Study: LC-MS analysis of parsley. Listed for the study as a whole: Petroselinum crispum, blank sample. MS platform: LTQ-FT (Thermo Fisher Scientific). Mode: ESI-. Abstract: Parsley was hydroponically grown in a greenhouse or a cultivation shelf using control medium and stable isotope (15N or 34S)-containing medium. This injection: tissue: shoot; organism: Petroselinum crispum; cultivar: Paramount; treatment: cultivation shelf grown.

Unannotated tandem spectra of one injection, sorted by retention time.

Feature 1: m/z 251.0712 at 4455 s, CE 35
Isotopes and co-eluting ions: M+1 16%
60.970 7
69.073 8
72.944 6
73.957 6
78.997 6
152.152 7
162.186 6
184.954 6
237.757 8
251.072 100

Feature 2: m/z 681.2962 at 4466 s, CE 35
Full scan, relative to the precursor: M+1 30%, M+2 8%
325.148 46
479.854 46
480.492 55
519.217 100
520.466 55
520.719 66
560.330 80
593.281 76
612.656 62
615.798 79

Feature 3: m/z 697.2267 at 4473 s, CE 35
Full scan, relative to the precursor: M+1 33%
501.157 100
519.219 33
520.723 17
521.182 58
560.327 24
563.843 33
610.574 15
612.650 30
614.182 15
690.961 22

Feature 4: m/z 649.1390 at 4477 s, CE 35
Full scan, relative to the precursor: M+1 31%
450.506 47
480.498 81
519.213 70
519.715 51
520.347 60
520.719 57
561.201 100
563.838 70
605.151 79
614.752 48

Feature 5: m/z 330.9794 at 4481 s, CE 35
95.043 8
146.055 7
151.837 9
174.020 8
247.769 8
258.124 7
263.217 10
263.274 8
313.184 8
313.221 100

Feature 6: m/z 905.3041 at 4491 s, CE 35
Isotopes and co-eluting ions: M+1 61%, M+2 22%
480.495 20
516.737 17
520.473 18
520.720 32
562.959 50
563.847 21
690.952 32
750.213 41
843.112 41
875.297 100

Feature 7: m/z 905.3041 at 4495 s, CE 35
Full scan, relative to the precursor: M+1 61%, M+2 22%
480.493 18
560.328 25
560.761 18
561.200 22
563.843 30
614.187 17
747.095 32
875.298 100
887.297 90
888.294 21

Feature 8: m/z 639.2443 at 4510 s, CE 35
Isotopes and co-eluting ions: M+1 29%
449.925 4
450.421 7
518.838 4
560.327 8
560.762 5
562.957 17
563.231 100
595.258 55
607.221 53
615.800 6

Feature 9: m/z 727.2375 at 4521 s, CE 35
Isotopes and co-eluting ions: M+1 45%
395.113 10
501.156 50
502.159 14
515.170 11
519.166 11
533.181 9
537.177 7
551.191 100
552.195 30
683.250 6

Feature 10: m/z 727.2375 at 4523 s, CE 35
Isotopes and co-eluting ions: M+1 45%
480.497 39
483.723 32
502.159 81
503.161 100
520.472 32
553.199 88
560.329 34
562.958 43
563.843 35
614.744 75

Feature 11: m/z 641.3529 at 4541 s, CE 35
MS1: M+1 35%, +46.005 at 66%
211.134 33
325.154 30
447.226 34
519.714 45
520.337 37
561.202 50
563.841 49
613.693 35
614.181 33
623.345 100

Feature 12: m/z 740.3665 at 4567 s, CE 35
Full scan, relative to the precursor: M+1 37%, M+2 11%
517.721 66
519.717 50
560.323 61
561.204 100
562.965 60
614.757 51
615.801 51
616.871 46
677.031 64
690.937 59

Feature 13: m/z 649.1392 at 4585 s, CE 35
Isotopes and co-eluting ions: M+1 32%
325.141 40
480.495 55
517.720 91
520.342 41
560.767 46
562.957 59
563.842 81
605.152 44
614.154 54
614.751 100

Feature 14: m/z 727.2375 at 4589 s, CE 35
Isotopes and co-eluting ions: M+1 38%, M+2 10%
501.156 78
551.194 95
552.745 72
560.328 46
561.199 80
562.958 100
563.842 94
614.164 67
614.747 74
690.934 48

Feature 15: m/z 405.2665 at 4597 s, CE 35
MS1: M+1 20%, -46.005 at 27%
133.073 5
246.794 4
267.950 4
327.741 9
341.251 26
359.263 100
368.797 5
375.377 4
375.465 4
384.911 4

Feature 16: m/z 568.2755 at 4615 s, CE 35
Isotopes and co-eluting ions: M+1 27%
325.155 15
450.511 16
479.855 21
480.496 24
481.139 19
505.281 100
517.480 14
517.721 36
560.764 22
563.838 30

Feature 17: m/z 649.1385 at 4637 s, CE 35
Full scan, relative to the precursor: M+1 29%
325.156 37
398.336 29
483.077 42
517.722 100
520.346 32
552.762 68
563.841 75
612.654 61
614.182 48
614.758 39

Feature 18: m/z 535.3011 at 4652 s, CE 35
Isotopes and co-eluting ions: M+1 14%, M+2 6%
308.814 14
394.824 21
449.198 27
483.077 35
489.298 100
517.720 26
518.347 20
519.215 38
520.720 31
532.032 11

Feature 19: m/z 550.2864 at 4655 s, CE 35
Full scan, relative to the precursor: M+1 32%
372.309 33
480.496 61
481.139 66
490.297 83
516.977 45
517.723 100
518.731 33
518.965 42
519.220 51
520.718 70

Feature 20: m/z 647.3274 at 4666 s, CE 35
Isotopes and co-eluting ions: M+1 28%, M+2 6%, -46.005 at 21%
516.975 19
517.837 18
518.462 21
519.965 24
520.718 24
560.329 35
601.326 100
613.176 14
614.222 14
614.738 19

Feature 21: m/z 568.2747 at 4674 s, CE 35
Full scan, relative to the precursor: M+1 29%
479.855 39
481.137 34
516.978 74
517.725 40
519.217 100
520.719 32
552.745 50
560.333 39
561.202 36
562.958 86

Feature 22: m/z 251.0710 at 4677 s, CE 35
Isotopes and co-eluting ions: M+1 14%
81.879 12
101.112 16
116.870 13
180.207 15
189.069 14
194.951 16
207.175 23
229.911 12
237.916 15
251.072 100

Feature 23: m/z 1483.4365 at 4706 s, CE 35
516.979 77
517.723 96
562.078 100
562.954 76
614.184 77
614.745 78
690.965 82
747.100 75
748.658 78
843.110 93

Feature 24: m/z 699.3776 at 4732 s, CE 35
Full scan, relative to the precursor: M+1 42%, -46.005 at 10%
480.490 23
483.722 24
516.976 33
517.608 24
560.326 39
562.077 25
562.961 57
610.570 35
653.377 100
673.230 40

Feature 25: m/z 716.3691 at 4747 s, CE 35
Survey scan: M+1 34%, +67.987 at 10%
483.721 37
516.978 68
517.722 100
519.217 88
552.764 57
562.953 49
610.573 57
614.742 39
677.033 78
690.945 65

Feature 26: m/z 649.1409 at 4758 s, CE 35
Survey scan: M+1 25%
431.099 31
483.076 43
516.979 73
517.722 100
552.753 68
563.840 67
605.153 50
613.702 29
614.045 34
614.173 78

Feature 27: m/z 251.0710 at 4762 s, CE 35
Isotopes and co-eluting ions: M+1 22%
98.867 20
98.878 15
108.850 16
108.853 16
120.842 16
164.054 14
167.798 14
167.804 17
245.811 18
251.071 100

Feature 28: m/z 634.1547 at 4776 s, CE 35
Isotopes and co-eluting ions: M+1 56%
425.186 35
517.723 100
552.737 55
561.197 47
562.078 55
562.959 58
563.844 45
610.571 37
613.702 35
614.158 41

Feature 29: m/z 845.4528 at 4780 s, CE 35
517.720 73
561.199 58
562.078 93
563.845 69
610.573 59
612.653 96
614.748 100
677.031 59
690.944 83
843.113 58

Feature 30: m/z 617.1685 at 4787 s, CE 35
516.977 83
525.196 77
552.756 60
560.324 67
562.957 69
563.841 50
571.163 85
610.576 63
614.162 100
614.746 100

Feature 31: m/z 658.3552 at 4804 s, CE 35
325.148 36
481.138 69
483.077 48
517.722 87
518.469 58
519.596 50
541.934 39
562.077 100
610.574 47
612.653 65

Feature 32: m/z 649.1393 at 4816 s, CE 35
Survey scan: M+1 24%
450.788 37
483.727 57
516.232 34
516.976 100
517.722 90
560.326 61
561.200 64
562.079 89
610.568 40
614.744 86

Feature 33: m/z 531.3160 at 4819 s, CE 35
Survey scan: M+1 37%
271.160 20
325.161 31
483.727 30
485.315 38
515.704 27
516.974 53
517.723 83
519.216 100
520.716 26
524.705 19

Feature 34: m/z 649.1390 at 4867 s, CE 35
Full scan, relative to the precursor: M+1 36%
353.969 24
450.508 26
480.174 32
516.979 40
517.725 54
519.216 100
560.328 32
561.204 42
562.076 50
612.652 48

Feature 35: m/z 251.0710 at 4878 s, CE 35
56.011 14
56.942 17
79.883 14
93.104 21
98.893 14
133.962 16
134.909 16
194.837 20
195.992 14
251.071 100

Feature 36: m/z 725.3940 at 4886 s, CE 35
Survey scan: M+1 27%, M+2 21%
479.860 57
480.183 44
516.980 57
517.723 50
519.216 68
531.167 100
561.202 52
610.578 66
612.654 95
614.170 90

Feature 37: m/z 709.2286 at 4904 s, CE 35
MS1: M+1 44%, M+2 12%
394.829 3
471.182 35
515.172 100
516.979 5
517.724 2
519.219 9
560.329 4
562.082 6
563.832 4
610.576 4

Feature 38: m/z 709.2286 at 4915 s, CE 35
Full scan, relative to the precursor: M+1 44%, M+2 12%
479.853 26
515.169 39
516.174 100
517.349 23
517.722 68
519.215 34
560.329 41
562.080 36
563.839 40
677.032 43

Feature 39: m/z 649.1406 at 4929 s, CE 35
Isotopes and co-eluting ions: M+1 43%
480.172 56
483.728 89
517.721 94
518.464 70
560.767 54
561.199 100
563.844 82
605.159 65
610.586 60
614.196 95

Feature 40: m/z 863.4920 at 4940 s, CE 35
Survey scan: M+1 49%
482.104 55
517.723 100
518.840 43
519.217 73
560.335 47
562.081 94
614.188 53
677.024 79
747.103 69
750.219 74

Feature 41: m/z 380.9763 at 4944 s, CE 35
140.066 24
147.978 20
168.990 100
192.045 21
202.808 21
214.788 27
216.243 35
251.254 40
260.175 25
321.119 75

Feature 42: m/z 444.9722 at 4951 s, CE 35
380.977 100

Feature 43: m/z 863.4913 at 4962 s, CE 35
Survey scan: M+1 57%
483.721 43
516.980 93
518.467 49
560.325 56
562.076 89
610.573 41
677.026 82
747.104 80
750.217 100
789.674 43

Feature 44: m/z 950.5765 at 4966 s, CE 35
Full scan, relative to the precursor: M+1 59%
516.978 57
517.724 100
519.215 39
614.746 83
673.231 62
674.488 34
675.764 43
690.949 78
747.107 35
845.081 34

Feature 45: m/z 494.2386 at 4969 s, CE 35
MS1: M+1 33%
127.018 56
297.741 64
307.820 49
325.071 49
325.149 100
407.146 80
480.235 47
480.397 52
480.493 67
480.825 64

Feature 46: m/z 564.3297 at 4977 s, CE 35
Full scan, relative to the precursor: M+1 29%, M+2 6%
169.795 13
480.819 8
506.316 100
516.985 17
517.723 39
518.096 9
518.843 19
519.214 47
561.202 16
562.077 41

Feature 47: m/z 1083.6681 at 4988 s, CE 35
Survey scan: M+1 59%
483.076 46
519.216 100
561.204 67
610.573 52
614.172 36
675.755 41
677.026 54
690.941 47
750.213 97
962.273 51

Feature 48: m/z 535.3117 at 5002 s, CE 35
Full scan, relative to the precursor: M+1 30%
155.844 20
186.067 20
314.723 20
399.299 21
404.968 22
421.429 23
489.312 49
516.980 65
517.722 49
519.218 100

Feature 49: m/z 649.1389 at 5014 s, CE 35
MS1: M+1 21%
425.211 32
480.489 31
483.069 38
483.724 46
516.976 49
520.223 33
561.201 53
562.079 100
610.566 56
615.798 35

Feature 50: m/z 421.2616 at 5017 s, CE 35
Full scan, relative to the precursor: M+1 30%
109.956 15
174.873 14
177.154 22
189.218 13
210.238 23
339.237 31
350.765 15
357.247 100
375.260 21
403.238 13

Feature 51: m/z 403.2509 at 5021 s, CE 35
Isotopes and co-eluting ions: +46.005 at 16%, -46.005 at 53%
130.825 20
147.071 17
177.097 21
228.999 21
284.748 21
317.885 20
339.237 100
357.248 95
394.852 28
394.877 20

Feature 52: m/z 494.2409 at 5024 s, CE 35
130.027 50
156.023 52
231.744 41
332.214 38
368.110 45
368.842 47
369.417 67
448.536 47
480.170 47
483.078 100

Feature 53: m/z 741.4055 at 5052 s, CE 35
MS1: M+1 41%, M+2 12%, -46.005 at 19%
251.259 28
482.099 27
518.090 31
519.218 100
559.451 32
562.077 48
562.956 77
614.170 58
671.974 44
690.935 30

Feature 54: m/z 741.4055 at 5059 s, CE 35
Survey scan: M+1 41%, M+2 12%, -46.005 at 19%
483.726 54
516.980 88
517.722 57
518.845 71
560.328 80
563.838 69
614.160 80
671.974 49
677.029 59
690.934 100

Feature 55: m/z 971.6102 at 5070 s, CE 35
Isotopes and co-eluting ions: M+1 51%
452.280 100
516.977 64
517.722 62
562.961 71
612.652 79
614.160 78
690.935 64
959.698 62
962.258 83
964.845 88

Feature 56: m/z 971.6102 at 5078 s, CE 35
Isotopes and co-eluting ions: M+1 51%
452.275 45
516.981 73
517.723 87
560.328 30
561.201 61
614.184 33
677.028 64
843.111 93
962.263 37
964.840 100

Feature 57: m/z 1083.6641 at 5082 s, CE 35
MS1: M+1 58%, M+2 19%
517.721 100
518.845 50
562.076 86
562.957 57
612.655 63
614.194 66
750.219 81
959.687 55
962.263 61
964.846 73

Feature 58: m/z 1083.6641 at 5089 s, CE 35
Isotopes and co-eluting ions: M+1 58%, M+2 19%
516.978 58
519.217 100
562.080 57
563.838 61
677.027 46
690.952 59
839.176 40
960.977 33
962.256 71
966.125 33

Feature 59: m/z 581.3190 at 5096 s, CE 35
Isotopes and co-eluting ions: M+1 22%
181.206 25
292.863 29
482.106 32
504.313 46
517.723 100
518.465 25
549.441 25
560.331 38
562.959 64
563.840 43

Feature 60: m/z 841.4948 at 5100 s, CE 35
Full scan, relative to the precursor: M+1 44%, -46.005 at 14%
483.728 35
502.527 30
516.979 72
517.720 49
519.220 100
519.590 34
562.081 75
614.747 98
690.964 48
750.206 75

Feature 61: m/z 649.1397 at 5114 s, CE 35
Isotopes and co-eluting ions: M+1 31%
480.500 70
483.724 48
516.981 89
518.467 48
560.334 58
561.201 66
562.076 75
562.959 100
612.649 90
614.179 69

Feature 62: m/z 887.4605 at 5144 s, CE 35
483.076 38
483.726 44
519.215 97
561.649 39
562.957 46
563.844 47
748.652 60
750.215 58
843.108 100
847.061 39

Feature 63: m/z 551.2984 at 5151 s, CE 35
450.789 47
479.863 79
483.076 71
516.981 100
518.099 59
518.469 62
519.967 31
520.973 38
521.228 34
530.960 49

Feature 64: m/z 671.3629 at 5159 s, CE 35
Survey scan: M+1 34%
249.186 55
483.075 35
516.980 64
519.216 100
560.331 37
561.204 59
562.954 57
563.837 56
612.658 60
625.360 68

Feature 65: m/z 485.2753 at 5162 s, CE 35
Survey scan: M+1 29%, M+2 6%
219.905 71
251.856 76
281.140 48
379.885 48
388.804 86
396.281 49
425.167 54
446.521 46
481.850 56
483.724 100

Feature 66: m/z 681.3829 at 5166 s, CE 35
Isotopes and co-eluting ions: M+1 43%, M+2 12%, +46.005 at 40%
482.106 35
483.726 42
516.982 68
519.215 69
520.712 40
562.956 100
612.650 87
614.160 77
615.806 29
675.764 50

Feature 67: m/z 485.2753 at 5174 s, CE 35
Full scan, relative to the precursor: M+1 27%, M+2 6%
192.244 52
205.939 49
225.106 49
251.257 72
307.093 87
385.653 50
394.828 91
455.333 49
457.306 81
483.721 100

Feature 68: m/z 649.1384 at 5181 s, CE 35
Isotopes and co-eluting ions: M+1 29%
481.137 49
516.976 94
517.723 100
519.218 89
560.329 50
562.080 99
562.960 77
563.839 42
610.578 65
614.743 84

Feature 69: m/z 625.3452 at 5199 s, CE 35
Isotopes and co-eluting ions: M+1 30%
483.074 43
483.727 44
517.724 100
519.218 85
560.328 58
561.201 61
562.078 71
562.957 43
579.334 48
610.567 44

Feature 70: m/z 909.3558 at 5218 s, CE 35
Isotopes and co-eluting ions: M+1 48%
516.980 75
519.215 100
614.179 71
614.747 69
675.756 46
677.035 65
690.946 62
789.652 45
843.112 89
846.092 45

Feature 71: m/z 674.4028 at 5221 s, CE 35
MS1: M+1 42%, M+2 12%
215.129 63
279.233 100
476.277 34
483.728 26
517.722 62
519.219 25
559.457 25
562.079 40
562.960 45
614.194 45

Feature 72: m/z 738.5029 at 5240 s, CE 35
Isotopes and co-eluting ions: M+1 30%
279.233 100
482.109 29
519.217 38
560.329 21
562.080 47
562.957 37
610.567 25
614.199 39
677.032 33
690.971 32

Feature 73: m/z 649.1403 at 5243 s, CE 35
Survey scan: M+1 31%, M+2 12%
480.496 42
516.976 81
517.723 100
519.591 36
549.537 31
560.321 38
562.958 74
563.843 64
614.197 73
614.749 80

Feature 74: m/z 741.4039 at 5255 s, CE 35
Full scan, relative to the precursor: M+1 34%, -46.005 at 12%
516.979 74
517.721 80
519.219 96
520.717 43
559.450 42
560.329 52
562.078 96
562.959 100
563.844 60
614.190 62

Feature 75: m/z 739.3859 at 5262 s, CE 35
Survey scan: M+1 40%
279.233 100
516.977 25
517.721 41
519.217 33
560.326 19
562.078 42
562.960 23
610.571 20
673.233 29
690.979 30

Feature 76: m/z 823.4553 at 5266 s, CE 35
325.172 21
517.724 41
519.218 48
562.079 41
567.234 32
585.242 71
612.650 32
677.027 25
750.214 18
762.508 100

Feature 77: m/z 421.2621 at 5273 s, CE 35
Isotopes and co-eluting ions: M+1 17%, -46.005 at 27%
154.841 46
163.896 44
202.770 54
202.792 51
263.246 65
325.185 68
357.249 100
375.253 73
397.417 75
398.407 54

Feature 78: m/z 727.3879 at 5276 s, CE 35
483.722 44
519.216 74
562.077 74
562.957 55
563.839 53
610.573 58
612.653 100
614.217 78
615.800 47
690.988 52

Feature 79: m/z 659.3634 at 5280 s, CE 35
272.027 31
325.166 40
481.139 52
518.478 58
518.842 41
553.035 22
559.453 48
562.078 100
610.572 42
612.655 65

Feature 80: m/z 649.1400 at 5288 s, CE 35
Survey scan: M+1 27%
483.724 45
502.531 39
516.977 59
518.465 59
518.841 41
560.334 42
560.773 38
562.078 100
563.844 60
610.572 40

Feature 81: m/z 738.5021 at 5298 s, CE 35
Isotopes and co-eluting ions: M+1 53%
279.233 100
481.138 31
516.979 38
519.216 41
561.200 38
562.959 47
563.841 28
613.700 23
677.027 38
690.971 39

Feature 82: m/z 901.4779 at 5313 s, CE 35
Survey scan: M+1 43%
481.139 51
519.218 100
560.330 69
563.840 51
612.651 86
614.749 93
673.233 60
675.758 69
843.114 79
847.075 48

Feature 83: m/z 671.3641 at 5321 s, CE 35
277.218 82
502.526 39
516.979 55
518.844 43
519.215 62
520.965 38
560.328 61
562.079 100
610.574 36
612.654 71

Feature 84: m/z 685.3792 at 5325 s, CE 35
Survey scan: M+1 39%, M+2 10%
307.109 33
518.840 31
519.215 100
560.771 34
562.080 93
563.836 36
569.616 35
612.657 70
641.384 49
673.219 41

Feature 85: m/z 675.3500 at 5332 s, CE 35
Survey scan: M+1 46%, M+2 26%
479.854 46
480.178 49
481.136 64
502.523 51
519.215 89
560.327 75
562.958 100
610.573 74
612.651 93
613.695 36

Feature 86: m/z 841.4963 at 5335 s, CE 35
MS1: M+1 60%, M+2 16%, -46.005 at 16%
560.328 45
561.205 81
562.080 100
563.839 50
614.209 80
671.977 48
673.222 61
677.028 44
690.982 83
750.220 86

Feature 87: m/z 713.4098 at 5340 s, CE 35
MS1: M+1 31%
480.175 37
481.139 49
518.847 43
519.216 100
561.196 67
562.082 59
667.403 43
671.992 42
677.028 52
690.965 55

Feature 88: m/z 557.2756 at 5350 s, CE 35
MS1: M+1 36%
307.092 35
449.941 37
450.511 38
481.136 62
482.108 54
513.137 100
516.980 82
517.605 37
518.094 33
518.466 34

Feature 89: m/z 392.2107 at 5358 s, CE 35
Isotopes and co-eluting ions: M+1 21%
276.127 100

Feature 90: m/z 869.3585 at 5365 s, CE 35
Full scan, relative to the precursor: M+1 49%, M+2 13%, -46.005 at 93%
481.137 49
516.977 66
519.217 100
561.204 49
563.839 53
612.656 76
677.032 43
690.965 62
748.654 45
843.107 96

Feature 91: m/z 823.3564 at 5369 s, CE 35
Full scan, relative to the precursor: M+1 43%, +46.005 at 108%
269.046 42
516.978 20
519.217 35
562.961 27
612.652 26
614.750 31
677.031 19
750.215 20
762.508 100
789.700 17

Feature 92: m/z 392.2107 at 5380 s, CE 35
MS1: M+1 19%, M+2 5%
276.128 100

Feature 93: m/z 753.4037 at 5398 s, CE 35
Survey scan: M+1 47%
517.721 68
518.844 38
519.217 67
560.330 59
561.200 49
675.752 51
677.032 73
690.967 79
707.401 100
750.222 88

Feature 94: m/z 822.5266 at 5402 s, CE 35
479.851 46
481.138 49
502.515 38
516.974 32
610.567 55
614.182 68
614.751 49
677.035 46
747.091 57
762.508 100

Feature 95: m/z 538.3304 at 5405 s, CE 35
182.908 36
263.227 50
327.741 44
479.853 70
480.498 55
481.138 63
482.106 50
483.728 55
492.328 100
531.869 36

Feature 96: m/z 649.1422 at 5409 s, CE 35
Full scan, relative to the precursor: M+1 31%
325.157 31
479.849 48
480.168 42
516.974 57
517.720 65
519.218 100
520.721 43
561.200 47
610.571 64
614.754 75

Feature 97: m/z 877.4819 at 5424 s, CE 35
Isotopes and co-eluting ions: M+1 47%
481.138 48
516.974 54
517.720 72
519.220 100
562.078 79
563.844 55
610.569 49
614.749 68
750.218 63
843.114 95

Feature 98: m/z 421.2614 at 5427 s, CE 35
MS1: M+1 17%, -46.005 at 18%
147.863 47
155.934 61
176.177 74
204.913 61
204.967 47
213.851 53
213.913 46
394.830 100
410.235 57
410.268 53

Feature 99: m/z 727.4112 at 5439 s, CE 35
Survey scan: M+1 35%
483.727 57
516.978 89
517.720 100
518.470 45
561.204 44
562.078 100
563.842 57
614.747 62
681.411 59
690.970 51

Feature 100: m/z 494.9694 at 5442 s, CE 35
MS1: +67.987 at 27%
430.974 100
